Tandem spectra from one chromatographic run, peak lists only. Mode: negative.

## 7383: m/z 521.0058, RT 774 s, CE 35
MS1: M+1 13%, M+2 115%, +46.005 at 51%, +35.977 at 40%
strong (>30%): 112.9850 290.9854
medium (5-30%): 356.9765 328.9818 204.9888 170.9867 266.9856 216.9886 228.9889 254.9855 242.9858 264.9892 376.9821 248.9951 190.9931 248.9595 240.9886 146.9870 272.9958 108.9899 192.9888 92.9952

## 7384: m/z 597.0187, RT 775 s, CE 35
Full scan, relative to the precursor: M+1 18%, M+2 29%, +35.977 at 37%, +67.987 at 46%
strong (>30%): 392.9765 364.9816 412.9827 326.9854 346.9910 432.9890 112.9849 146.9868 290.9854 248.9949 366.9978 353.0011 272.9949 266.9856 296.9952 284.9951 384.9882 260.9955 340.9821 373.0071 452.9962 216.9885

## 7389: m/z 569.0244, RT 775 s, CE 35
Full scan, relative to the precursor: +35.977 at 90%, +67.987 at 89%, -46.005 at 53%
strong (>30%): 283.2627 364.9817 384.9880
medium (5-30%): 404.9944 284.2664 112.9850 378.9781 425.0015 266.9854 216.9886 297.1519 68.9953 508.3376 204.9884 92.9952 290.9860 328.9823 108.9901 278.9854 292.9833 242.9859 146.9868

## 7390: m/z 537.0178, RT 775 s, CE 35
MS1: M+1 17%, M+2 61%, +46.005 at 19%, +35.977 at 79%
strong (>30%): 352.9818 372.9879 112.9850 392.9944
medium (5-30%): 302.9857 266.9856 192.9889 108.9901 146.9868 204.9885 304.9825 324.9896 413.0008 228.9888 68.9953 232.9837 242.9866 316.9823 254.9856 92.9952 216.9883 269.0018

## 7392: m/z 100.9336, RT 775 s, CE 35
strong (>30%): 100.9330 83.9304

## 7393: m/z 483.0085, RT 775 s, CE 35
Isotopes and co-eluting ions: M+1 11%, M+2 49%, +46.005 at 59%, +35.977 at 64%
strong (>30%): 290.9855 318.9800 338.9860 358.9925 272.9947 112.9850 216.9886 252.9889 92.9952 299.0110
medium (5-30%): 68.9953 266.9853 170.9868 228.9888 192.9888 244.9832 214.9925 268.9832 146.9870 248.9955 108.9901 288.9897

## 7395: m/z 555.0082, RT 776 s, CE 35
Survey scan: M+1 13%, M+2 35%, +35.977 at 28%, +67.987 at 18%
strong (>30%): 390.9786 340.9819 410.9856
medium (5-30%): 112.9850 306.9986 286.9926 266.9856 430.9912 290.9858 244.9835 342.9800 264.9895 252.9890 282.9991 254.9863 204.9892 324.9896 327.0060 326.9854 302.9857 108.9900 68.9953

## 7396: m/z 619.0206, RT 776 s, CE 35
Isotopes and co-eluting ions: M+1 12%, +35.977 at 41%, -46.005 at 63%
strong (>30%): 414.9787 434.9851 454.9908
medium (5-30%): 474.9982 364.9815 112.9851 314.9858 345.9846 228.9889 266.9858 216.9888 204.9889 292.9833 248.9954 268.9824 366.9792 290.9860 264.9891 92.9951 192.9894 170.9865 338.9855

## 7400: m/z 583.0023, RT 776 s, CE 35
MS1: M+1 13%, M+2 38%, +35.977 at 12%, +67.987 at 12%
strong (>30%): 352.9818 378.9970 358.9909 418.9734 112.9849 302.9855 338.9852 390.9785 399.0047 266.9851 340.9817 372.9880 204.9887 322.9922 438.9789 146.9869 290.9857 278.9849 228.9889 272.9944
medium (5-30%): 240.9894 458.9854

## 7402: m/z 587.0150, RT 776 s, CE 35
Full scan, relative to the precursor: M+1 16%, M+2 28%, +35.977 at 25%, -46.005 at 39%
strong (>30%): 402.9785 422.9852 352.9813 442.9909
medium (5-30%): 112.9849 318.9992 314.9861 180.9896 192.9889 216.9886 339.0043 298.9919 204.9886 146.9865 290.9854 302.9852 68.9954 266.9855 242.9856 220.9836 264.9887 250.9937

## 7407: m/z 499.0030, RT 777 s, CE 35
strong (>30%): 290.9855 310.9921 112.9849 240.9886 314.9857
medium (5-30%): 334.9919 268.9836 306.9803 278.9857 170.9868 330.9991 124.0066 288.9890 246.9983 192.9886 202.9925 197.0025 302.9859 68.9952 238.9926 204.9884 128.9961

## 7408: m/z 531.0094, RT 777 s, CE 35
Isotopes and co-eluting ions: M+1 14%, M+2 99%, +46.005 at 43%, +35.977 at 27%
strong (>30%): 255.2316 302.9852 322.9915 112.9850 290.9854 318.9797 272.9949 68.9953 340.9822 346.9921 342.9983 228.9888 326.9842 94.9945
medium (5-30%): 256.2357 280.9831 246.9990 204.9890 92.9953 252.9896 216.9888 232.9842

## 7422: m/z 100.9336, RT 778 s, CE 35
strong (>30%): 100.9330 83.9304

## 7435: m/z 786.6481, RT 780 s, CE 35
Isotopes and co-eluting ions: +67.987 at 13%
strong (>30%): 341.8560 147.9205 342.8540 149.9361 193.9258 102.9329 340.8581 207.8712 146.9227 297.8665 208.8689
medium (5-30%): 251.8609 298.8643 103.9308 177.8608 206.8733 490.7845 192.9279 343.8521 489.7865 205.8556 162.8837

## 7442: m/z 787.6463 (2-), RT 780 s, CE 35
strong (>30%): 342.8543 492.7811 491.7826 343.8525 341.8563 147.9207 149.9364 193.9261 493.7796 298.8647 490.7847 731.1617 208.8691
medium (5-30%): 102.9331 146.9229 344.8516 299.8626 297.8669 730.1633 253.8569 209.8670 251.8612

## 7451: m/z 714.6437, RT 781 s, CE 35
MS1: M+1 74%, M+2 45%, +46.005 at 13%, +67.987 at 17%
strong (>30%): 147.9205 102.9330 103.9308 149.9361 270.8692 146.9227 314.8592 193.9258
medium (5-30%): 180.8743 224.8640 342.8541 341.8559 192.9279 342.7297 119.9257 104.9284 130.9389 341.7323 298.8646 93.9465 253.7529 386.7200

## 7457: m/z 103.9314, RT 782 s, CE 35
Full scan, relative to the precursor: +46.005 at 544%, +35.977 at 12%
strong (>30%): 44.9978 50.7281 59.0134 101.3792 82.1609 41.8648 57.1802 42.3179 43.5382

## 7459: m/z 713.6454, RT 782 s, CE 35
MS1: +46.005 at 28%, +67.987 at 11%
strong (>30%): 102.9330 147.9205 146.9227 270.8691 149.9362 314.8595 180.8745 103.9309 341.8564
medium (5-30%): 193.9258 253.7527 224.8643 342.8534 341.7323 385.7219 192.9280 177.8608 251.8611 431.7278 297.8662 205.8557 297.7423

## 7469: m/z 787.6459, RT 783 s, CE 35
strong (>30%): 342.8541 147.9205 341.8561 149.9361 193.9258 298.8644 103.9308 343.8521 208.8690
medium (5-30%): 207.8713 102.9330 297.8665 146.9227 251.8611 177.8609 491.7821 490.7851 279.2315 340.8580 164.8793 205.8557 224.8641

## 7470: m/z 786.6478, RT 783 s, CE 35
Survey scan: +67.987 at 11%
strong (>30%): 341.8565 147.9206 149.9362 342.8545 340.8586 193.9259 207.8714 102.9330 297.8668
medium (5-30%): 146.9227 251.8612 489.7880 206.8735 177.8609 298.8647 103.9308 192.9281 162.8839 205.8558 279.2321 490.7858 208.8693

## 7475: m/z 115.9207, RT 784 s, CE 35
strong (>30%): 99.9252 115.9200
weak (<5%): 83.9303

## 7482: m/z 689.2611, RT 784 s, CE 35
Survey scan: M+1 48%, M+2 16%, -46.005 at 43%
strong (>30%): 147.9204 103.9308 149.9361 102.9329 193.9258
medium (5-30%): 146.9226 78.9585 119.9256 224.0682 192.9278 93.9465 105.9464 130.9390 583.2313 174.9553 91.9309 210.0525
weak (<5%): 211.9281 255.2319 539.2404 148.9382 104.9283

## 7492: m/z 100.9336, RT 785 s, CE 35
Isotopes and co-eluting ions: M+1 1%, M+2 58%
strong (>30%): 100.9330 83.9304

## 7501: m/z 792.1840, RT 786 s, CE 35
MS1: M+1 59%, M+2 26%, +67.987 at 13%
strong (>30%): 147.9204 102.9329 103.9308 149.9361 403.9349 447.9253 193.9257
medium (5-30%): 255.2318 146.9226 104.9283 78.9585 211.9280 359.9446 279.2314 119.9256 255.9176 148.9180 303.2318 192.9279 446.9272 281.2472 224.0683

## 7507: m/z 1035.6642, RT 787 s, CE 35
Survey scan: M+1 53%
strong (>30%): 255.2315 480.3074
medium (5-30%): 540.3287 224.0682
weak (<5%): 242.0787

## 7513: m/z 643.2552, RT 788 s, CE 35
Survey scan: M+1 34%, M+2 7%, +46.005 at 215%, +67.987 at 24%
strong (>30%): 78.9585 224.0683 210.0527
medium (5-30%): 255.2319 268.9857 583.2312 539.2415 271.0013 317.0066 152.9951 168.0423
weak (<5%): 147.9206 138.9795 283.0009 139.9072 149.9359 481.2014

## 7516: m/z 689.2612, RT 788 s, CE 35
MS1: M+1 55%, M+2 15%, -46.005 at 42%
strong (>30%): 147.9207 149.9363 103.9309 102.9331
medium (5-30%): 193.9262 146.9229 78.9586 119.9258 224.0688 192.9283 93.9466 105.9466 583.2342 148.9385 130.9392
weak (<5%): 91.9310 210.0531 539.2436 174.9556 104.9285 268.9864 255.2327

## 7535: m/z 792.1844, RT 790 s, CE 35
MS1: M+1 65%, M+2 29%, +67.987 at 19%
strong (>30%): 147.9205 102.9329 103.9308 255.2318 279.2315 149.9361 447.9252 403.9350 104.9284 146.9227 78.9585
medium (5-30%): 193.9258 211.9280 281.2473 297.1520 303.2321 359.9447 119.9256 148.9181 255.9176 192.9280 446.9268

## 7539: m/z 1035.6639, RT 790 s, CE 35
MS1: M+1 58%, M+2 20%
strong (>30%): 255.2316 480.3076
medium (5-30%): 540.3289 224.0683
weak (<5%): 242.0789

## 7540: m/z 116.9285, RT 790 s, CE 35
strong (>30%): 99.9252 116.9279
weak (<5%): 100.9254 73.0290

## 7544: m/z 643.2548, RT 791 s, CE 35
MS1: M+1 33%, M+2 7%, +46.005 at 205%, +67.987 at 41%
strong (>30%): 78.9585 224.0683
medium (5-30%): 210.0526 255.2317 268.9856 583.2311 539.2417 271.0013 152.9951 168.0423 317.0066
weak (<5%): 481.2016 138.9795 139.9070 283.0011

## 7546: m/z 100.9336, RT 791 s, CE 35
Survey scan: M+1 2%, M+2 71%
strong (>30%): 100.9330 83.9304
medium (5-30%): 57.0341

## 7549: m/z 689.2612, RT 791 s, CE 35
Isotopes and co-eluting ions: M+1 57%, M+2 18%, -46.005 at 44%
strong (>30%): 147.9207 102.9331 149.9363 103.9309 193.9261 146.9229
medium (5-30%): 78.9586 119.9258 192.9282 224.0688 130.9391 93.9466 583.2342 91.9309 105.9465
weak (<5%): 210.0530 148.9385 168.0425 104.9285 255.2326 131.9370 539.2441

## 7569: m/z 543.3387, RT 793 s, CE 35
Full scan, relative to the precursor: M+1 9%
strong (>30%): 256.2353 257.2383 255.2318 258.2408
medium (5-30%): 483.3168 78.9587 224.0689 226.0730
weak (<5%): 204.8142 284.7987 513.1271 128.9966 155.8550 289.1540 123.8497 233.9797

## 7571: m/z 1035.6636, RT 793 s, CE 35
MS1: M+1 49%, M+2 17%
strong (>30%): 255.2316 480.3074
medium (5-30%): 540.3287 224.0682

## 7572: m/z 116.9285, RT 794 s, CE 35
strong (>30%): 99.9252 116.9279
weak (<5%): 73.0290 100.9253

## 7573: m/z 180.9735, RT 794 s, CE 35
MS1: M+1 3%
strong (>30%): 92.9932 44.9977 49.0035 136.9829
medium (5-30%): 92.9194 68.9953
weak (<5%): 46.9878 112.9851 180.9729

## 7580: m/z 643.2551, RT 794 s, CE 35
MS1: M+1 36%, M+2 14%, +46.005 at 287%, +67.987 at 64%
strong (>30%): 78.9586 224.0689 210.0531
medium (5-30%): 255.2326 268.9864 271.0020 539.2435 583.2339 168.0426 317.0080 152.9953
weak (<5%): 481.2030 138.9797 226.9758 283.0031 137.0009 256.2358

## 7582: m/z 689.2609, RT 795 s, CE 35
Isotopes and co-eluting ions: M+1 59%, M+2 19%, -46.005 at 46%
strong (>30%): 147.9207 102.9331 103.9309 149.9363
medium (5-30%): 193.9261 146.9229 78.9586 192.9283 119.9258 224.0688 93.9465 168.0425 583.2346 105.9466 91.9310 130.9391
weak (<5%): 148.9385 210.0529 539.2431 104.9285 131.9370 86.9494

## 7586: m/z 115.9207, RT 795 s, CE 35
strong (>30%): 99.9252 115.9201
weak (<5%): 41.9980 83.9304

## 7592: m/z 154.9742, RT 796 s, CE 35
strong (>30%): 66.9941 110.9837
medium (5-30%): 44.9977
weak (<5%): 154.9734

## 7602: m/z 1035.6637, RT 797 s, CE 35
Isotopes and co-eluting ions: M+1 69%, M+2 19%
strong (>30%): 255.2315 480.3074
medium (5-30%): 540.3286 224.0682
weak (<5%): 242.0786

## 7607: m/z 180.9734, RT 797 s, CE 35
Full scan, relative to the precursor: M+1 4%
strong (>30%): 92.9932 49.0035 44.9977 136.9829
medium (5-30%): 92.9194
weak (<5%): 68.9953 46.9879 90.9038 180.9727

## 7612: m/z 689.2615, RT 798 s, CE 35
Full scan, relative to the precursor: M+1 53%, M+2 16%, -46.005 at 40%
strong (>30%): 147.9205 102.9329 149.9361 103.9308
medium (5-30%): 146.9227 78.9586 193.9258 168.0423 224.0684 192.9281 130.9390 93.9465 119.9256 91.9309 583.2319
weak (<5%): 105.9465 148.9384 539.2417 104.9285 210.0529 131.9369 268.9852

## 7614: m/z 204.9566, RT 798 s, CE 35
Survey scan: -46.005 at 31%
strong (>30%): 158.9504
medium (5-30%): 140.9398 92.9952 44.9977
weak (<5%): 120.9899 116.9954 70.9935 79.9569 68.9953 140.9603

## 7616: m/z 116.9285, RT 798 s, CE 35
strong (>30%): 99.9252 116.9279
weak (<5%): 73.0290

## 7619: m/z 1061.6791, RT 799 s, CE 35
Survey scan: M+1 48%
strong (>30%): 281.2469 255.2316 506.3230 480.3076
medium (5-30%): 566.3440 540.3288 224.0682
weak (<5%): 242.0786 152.9949 168.0422

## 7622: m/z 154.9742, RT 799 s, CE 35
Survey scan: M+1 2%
strong (>30%): 66.9941 110.9837
medium (5-30%): 44.9977
weak (<5%): 154.9735

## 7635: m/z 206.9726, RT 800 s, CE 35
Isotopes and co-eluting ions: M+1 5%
strong (>30%): 75.0027 44.9977 118.9924 162.9821
medium (5-30%): 160.9464 94.9925 92.9951
weak (<5%): 206.9716 73.0291 116.9951 68.9954 61.9880 158.9507 59.0135

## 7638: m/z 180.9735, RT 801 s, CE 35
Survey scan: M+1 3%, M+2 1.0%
strong (>30%): 92.9933 49.0035 44.9978 136.9830
medium (5-30%): 92.9195 90.9038
weak (<5%): 46.9879 68.9953 136.9092

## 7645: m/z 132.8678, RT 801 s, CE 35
strong (>30%): 132.8672
medium (5-30%): 100.9330 115.9201 92.9952 99.9253
weak (<5%): 124.0619 66.9986

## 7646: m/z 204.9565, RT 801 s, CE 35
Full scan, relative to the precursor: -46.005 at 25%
strong (>30%): 158.9504
medium (5-30%): 92.9952 79.9569 140.9397 44.9978
weak (<5%): 70.9936 116.9952 156.9551 120.9903 165.9257 75.0083

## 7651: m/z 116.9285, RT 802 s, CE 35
strong (>30%): 99.9252 116.9279
weak (<5%): 73.0290

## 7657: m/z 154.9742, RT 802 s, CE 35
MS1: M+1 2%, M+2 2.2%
strong (>30%): 66.9941 110.9837
medium (5-30%): 44.9977
weak (<5%): 64.9785

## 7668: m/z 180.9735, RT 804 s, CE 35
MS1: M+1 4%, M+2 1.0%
strong (>30%): 92.9932 49.0035 44.9977 92.9195 136.9829
medium (5-30%): 90.9038
weak (<5%): 136.9091 46.9879

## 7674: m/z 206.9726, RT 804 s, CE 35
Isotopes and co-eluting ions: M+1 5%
strong (>30%): 75.0027 44.9977 118.9924 162.9821
medium (5-30%): 94.9926 61.9879
weak (<5%): 73.0290 92.9952 206.9712 160.9466 116.9953 79.9570 73.9457 68.9955 106.9924

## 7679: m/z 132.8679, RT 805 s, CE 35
strong (>30%): 132.8672
medium (5-30%): 100.9331 115.9201 99.9254
weak (<5%): 92.9952 44.9978 61.9776 66.9984 62.9489

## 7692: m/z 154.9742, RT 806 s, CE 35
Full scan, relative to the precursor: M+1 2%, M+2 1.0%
strong (>30%): 66.9941 110.9838
medium (5-30%): 44.9977
weak (<5%): 154.9735

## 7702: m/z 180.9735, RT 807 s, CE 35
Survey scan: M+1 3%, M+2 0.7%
strong (>30%): 92.9932 49.0035 44.9977 92.9194 136.9829
medium (5-30%): 90.9038
weak (<5%): 136.9091 46.9878 68.9953 180.9729

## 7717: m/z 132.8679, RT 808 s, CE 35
strong (>30%): 132.8671
medium (5-30%): 115.9200 100.9330 99.9253
weak (<5%): 92.9951 62.0262 81.0681

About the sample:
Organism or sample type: Homo sapiens
Acquired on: Thermo Orbitrap Fusion Lumos Tribrid
Study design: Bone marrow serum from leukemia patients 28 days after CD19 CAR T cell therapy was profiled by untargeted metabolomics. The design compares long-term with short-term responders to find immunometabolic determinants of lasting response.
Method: reversed-phase negative
Material: bone marrow serum
Clinical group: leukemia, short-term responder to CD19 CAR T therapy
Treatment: CD19 CAR T cell therapy
Time: day 28 after CAR T infusion
Data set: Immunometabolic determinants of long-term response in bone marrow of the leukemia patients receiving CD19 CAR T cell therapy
